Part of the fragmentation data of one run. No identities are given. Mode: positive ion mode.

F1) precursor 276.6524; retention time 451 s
strong (>30%): 104.1106 229.1075 198.9604 252.1582 161.1255 121.1026 158.0368 160.0353 254.1576 148.0947 239.0812 81.0663 132.0067 195.1447 207.1362 184.0686 267.8469 254.9683 167.1035 82.0748 240.9547 162.9495

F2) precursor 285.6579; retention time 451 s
strong (>30%): 277.1552 184.0730 167.0430 268.3020
medium (5-30%): 268.2713 154.9429 180.9563 210.9682 266.2856 112.9932 228.9711 168.0340 198.9681 86.1007 154.0786 268.1800 282.7781 279.9684 139.0330 268.1562 273.0087 158.0372

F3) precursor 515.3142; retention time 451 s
strong (>30%): 459.2469 515.3135 104.1062
medium (5-30%): 313.2722 460.2504 146.9818 86.0964 184.0725
weak (<5%): 478.3305 314.2764 198.9685 415.2198 478.2651 164.9930 105.1086

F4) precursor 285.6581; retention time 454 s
strong (>30%): 277.1616 268.3041 198.9711 125.0008 228.9816 265.1455 79.0552 184.0724 267.9533
medium (5-30%): 210.9701 266.2867 95.0813 118.9195 123.8982 136.9326 172.9511 179.8668 141.0992 240.0949 240.2707 269.7688 86.0945

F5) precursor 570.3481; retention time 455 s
strong (>30%): 184.0730 570.3490 516.3104 568.3378
medium (5-30%): 158.0817 104.1070 122.0625 517.3152 176.0910 220.0363 276.0627 387.2892 552.3355 509.2627 125.0007 140.0714 185.0784 133.0999 131.0828 177.1003 438.2866 518.3259

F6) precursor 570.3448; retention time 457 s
strong (>30%): 570.3483 184.0726 516.3058 122.0599
medium (5-30%): 220.0323 158.0820 517.3072 568.3442 176.0897 104.1076 276.0609 534.3176 387.2888 509.2596 159.0818 140.0699 552.3381 185.0777 535.3265
weak (<5%): 549.3802 567.4122 249.1855

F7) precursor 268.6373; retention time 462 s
strong (>30%): 184.0725 104.1061 188.9278 131.0030 210.9684 255.3082 167.0311 109.0998 83.0843 209.0311 246.9974 235.2048 105.1087 149.0097 245.9594 85.0995 154.9431 158.0403 163.9519
medium (5-30%): 93.0707 130.0706 217.0767

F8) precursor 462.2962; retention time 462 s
strong (>30%): 460.2798 462.2965 417.2339
medium (5-30%): 290.2818 176.9908 418.2401 444.2831 308.3020 247.2439
weak (<5%): 445.3487 229.1296 263.2404 419.2504 131.0868 149.0950 195.0053 115.0459 81.0686 427.3188 124.0187 129.0766 223.1696

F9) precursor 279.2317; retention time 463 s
strong (>30%): 279.2312 136.9298 154.9414 228.9783 137.1305 172.9510 95.0846
medium (5-30%): 248.1279 238.8035 109.1011 93.0679 119.0877 261.2173 277.2187 167.0428 123.1134 135.0791 184.0701 104.1049 190.9641 111.1186 135.1223

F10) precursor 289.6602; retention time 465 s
strong (>30%): 184.0691 277.1605 240.1024 256.0009 112.9910 93.0689 136.9324 210.9659 252.9515 286.1774 188.9252 225.1155 182.0368 96.0906 148.0356 176.0923 218.0588 79.0556 195.9380 162.9422 174.0590 198.9567

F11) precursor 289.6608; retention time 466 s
strong (>30%): 184.0744 256.0034 277.1469 154.9415 136.9360 240.0985 244.0208
medium (5-30%): 286.1711 224.9431 234.9985 241.1037 167.0497 83.0857 152.0139 175.0298 237.1092 240.1716 93.0666 214.9427 220.9784 247.2380 140.0316

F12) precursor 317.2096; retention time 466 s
strong (>30%): 317.2088
medium (5-30%): 298.3106 300.2968 282.2790 237.9937 299.3023 138.1325 158.0845 254.2931 291.6842 297.3041 200.9467 284.2116 245.1343 315.3159 250.0738 85.1020 123.1135 272.1494 283.2608 221.0489 302.2993

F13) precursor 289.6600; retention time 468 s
strong (>30%): 184.0696 277.1572 268.1491 180.9606 258.0429 256.0092 280.1595 94.0554 136.9322 121.1021 285.9758 162.1358 177.1689 187.0612 206.1108 238.1273 281.1532 171.1149 257.0048 267.0330 154.9368 208.0001

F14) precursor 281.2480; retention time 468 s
strong (>30%): 263.2454 281.2502 118.9206 172.9541 121.1000 154.9400 184.0733 104.1051 136.9291 139.1497 97.1000 279.2339 149.1298 240.0966 198.9636 269.1530 260.1434 248.1344 167.0458 210.9745 221.2299 180.9567

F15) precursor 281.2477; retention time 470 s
strong (>30%): 263.2353 97.1022 184.0696 269.1422 207.1727 210.9673 248.1334 95.0852 163.1474 264.2390 228.9807 167.1390 135.1212 136.9299 265.2485 157.1183 190.9601 266.2856 154.9365 198.9682 279.1756 275.1068

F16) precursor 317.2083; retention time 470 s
strong (>30%): 317.2119
medium (5-30%): 301.2505 315.3085 302.2625 298.3120 300.2913 221.1353 135.1140 161.1053
weak (<5%): 297.1436 120.0816 299.2519 191.1895 188.0761 269.1783 278.1053 267.1714 213.1643 286.1710 201.0624 213.1063 246.9871

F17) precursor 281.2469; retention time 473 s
strong (>30%): 184.0728 263.2384 118.9241 228.9789 147.1160 245.2239 83.0844 180.9550 137.1322 161.1281 139.1172 109.0988 265.2549 207.1774 111.1180 115.0728 119.0842 221.2265 97.0989 269.1371 157.1207 125.1314

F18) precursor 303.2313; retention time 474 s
strong (>30%): 303.2306
medium (5-30%): 283.2858 284.2967 283.2443 81.0677 147.1163 184.0730 119.0839 133.1007 105.0657 95.0858 173.1375 290.1607 301.2126 301.2554 209.1856 285.2440 123.1148 135.1176 145.0957 218.1937 248.0018

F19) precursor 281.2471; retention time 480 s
strong (>30%): 175.1490 111.1142 83.0870 184.0727 263.2361 107.0854 139.1120 106.0269 147.1154 279.2334 183.1728 154.9387 97.0982 109.0998 211.1695 216.9784 268.1577 81.0687 210.9654 264.2198 270.9620 125.0964

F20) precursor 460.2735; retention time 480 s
strong (>30%): 292.3003 310.3102
medium (5-30%): 390.2769 446.3010 155.0097
weak (<5%): 417.2414 458.3850 173.0215 198.0531 81.0694 93.0681 418.2430 293.3047 458.3442 110.0989 457.2902 142.0232 249.2624 135.1211 111.1148

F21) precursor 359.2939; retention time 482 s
strong (>30%): 359.2980 135.1170
medium (5-30%): 163.1506 149.1319 342.2422 343.2680 223.1664 110.1044 296.2371 167.1045 187.1473 109.0998 277.2141 162.1356 173.1391 81.0703 178.1689 220.2256 311.2032 111.9260 170.0597 341.2492

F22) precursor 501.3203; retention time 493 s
strong (>30%): 501.3164
medium (5-30%): 451.2737 327.2876 361.2762 479.2693 499.3685 433.2603 452.2794 499.3159 184.0725 415.2609 181.0242
weak (<5%): 397.2396 328.2985 339.2856 337.2727 415.2298 453.2729 139.0717 215.1362 362.2708 85.0270

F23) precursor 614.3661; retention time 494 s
strong (>30%): 614.3656 341.3039 560.3360 158.0786
medium (5-30%): 319.2229 176.0898 317.2104 320.2305 140.0713 342.3094 220.0402 294.0748 122.0570 561.3391 542.3220 159.0813 578.3516 543.3221 596.3493 86.0578 611.5110
weak (<5%): 611.3986

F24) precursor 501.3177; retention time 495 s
strong (>30%): 501.3187
medium (5-30%): 499.3429 327.2869 361.2734 451.2715 328.2953 415.2538 499.2923 498.4026 433.2603 452.2720
weak (<5%): 184.0710 127.0405 150.0605 191.0674 479.2661 379.2111 175.1488 453.2684 400.2514 104.1047 341.3005

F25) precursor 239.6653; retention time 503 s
strong (>30%): 218.1346 165.1050
medium (5-30%): 225.1434 230.1017 204.1189 189.0966 215.0947 120.0879 227.0803 151.0907 200.9857 156.0840 173.0732 190.1077 123.1148 112.9906 143.0619 218.1019 85.0998 149.0135 174.0798 207.0918

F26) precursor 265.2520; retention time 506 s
strong (>30%): 265.2546 247.2402
medium (5-30%): 97.0993 81.0671 248.2414 122.1051 205.1930 109.1034 83.0832 163.1473 164.1616 139.1528 111.0797 121.0989 247.1326 179.1821 151.1210 135.1218 189.0480 95.0827 119.0862 177.1612

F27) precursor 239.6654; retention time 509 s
strong (>30%): 218.1344 225.1415
medium (5-30%): 165.1044 151.1725 174.0776 192.0864 196.1050 195.1100 203.8161 167.0757 210.1133 115.0459 149.0095 157.9695 187.9984 168.0811 235.1097 217.0861 229.0858 109.0635 218.8745 211.2071

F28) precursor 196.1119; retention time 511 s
strong (>30%): 196.1135 131.0008 149.0127 167.0237
medium (5-30%): 79.0535 121.1002 131.0831 149.1294 185.0314 107.0837 173.1308 161.1298 93.0688 98.9732 82.9798 147.1224 81.0617 112.9900 137.1361
weak (<5%): 109.0977 117.0641 124.1227

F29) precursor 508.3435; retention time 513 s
strong (>30%): 508.3439 367.3221
medium (5-30%): 104.1055 142.0255 184.0735 505.3541 506.3542 490.3296 368.3248 506.3153 505.3127 339.2909 336.3234 471.3447 150.0553
weak (<5%): 491.3716 359.2920 367.2687 337.3236 149.1341 133.1027 473.3728

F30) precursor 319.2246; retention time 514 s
strong (>30%): 319.2220
medium (5-30%): 145.1056 283.1888 141.1326 290.9810 131.0865 238.9939 261.2202
weak (<5%): 106.0643 164.2144 109.1031 217.1209 283.2636 149.0128 149.0960 191.1409 254.9998 271.1819 285.1635 121.0655 247.2480 273.1021

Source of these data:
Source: Mus musculus
Mass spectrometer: maXis
Preparation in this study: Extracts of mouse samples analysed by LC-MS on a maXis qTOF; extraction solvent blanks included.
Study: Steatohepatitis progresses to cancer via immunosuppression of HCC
